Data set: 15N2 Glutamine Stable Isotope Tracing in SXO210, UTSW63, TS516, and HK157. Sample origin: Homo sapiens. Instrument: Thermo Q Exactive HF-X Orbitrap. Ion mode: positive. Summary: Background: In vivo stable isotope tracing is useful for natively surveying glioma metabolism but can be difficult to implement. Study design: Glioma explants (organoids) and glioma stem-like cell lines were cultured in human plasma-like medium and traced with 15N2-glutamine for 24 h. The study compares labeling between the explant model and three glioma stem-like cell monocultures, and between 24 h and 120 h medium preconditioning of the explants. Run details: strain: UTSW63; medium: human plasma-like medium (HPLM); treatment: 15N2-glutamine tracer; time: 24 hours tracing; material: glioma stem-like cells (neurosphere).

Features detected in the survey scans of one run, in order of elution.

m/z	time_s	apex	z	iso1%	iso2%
336.943	799	4.0e4	-	-	-
107.085	799	2.7e4	-	-	-
536.817	799	2.4e4	-	-	-
202.068	799	2.3e4	-	-	-
200.102	799	2.2e4	-	-	-
124.058	799	2.2e4	-	-	-
534.821	799	2.2e4	-	-	-
98.919	799	2.0e4	-	-	-
175.113	800	4.3e4	-	-	-
160.096	800	3.4e4	-	-	-
390.981	800	2.8e4	-	-	-
234.917	800	2.3e4	-	-	-
360.028	800	2.2e4	-	-	-
315.066	800	2.1e4	-	-	-
207.158	802	3.1e4	-	-	-
316.954	802	2.9e4	-	-	-
297.099	802	2.3e4	-	-	-
123.080	802	2.1e4	-	-	-
136.061	803	1.9e5	-	-	-
122.083	803	7.2e4	-	-	-
449.112	803	3.2e4	-	-	-
379.898	803	2.0e4	-	-	-
351.936	804	1.8e5	-	-	-
137.070	804	6.2e4	-	-	-
101.071	804	6.2e4	-	-	-
144.065	804	5.0e4	-	-	-
454.876	804	4.1e4	-	-	-
200.967	804	3.3e4	-	-	-
108.044	804	3.2e4	-	-	-
169.133	804	3.2e4	-	-	-
628.380	804	2.1e4	-	-	-
177.086	804	2.1e4	-	-	-
722.742	804	2.1e4	-	-	-
177.122	804	1.9e4	-	-	-
122.056	805	7.0e4	-	-	-
281.050	805	3.5e4	-	-	-
164.929	805	3.2e4	-	-	-
175.106	805	2.5e4	-	-	-
134.081	805	2.3e4	-	-	-
93.070	805	1.9e4	-	-	-
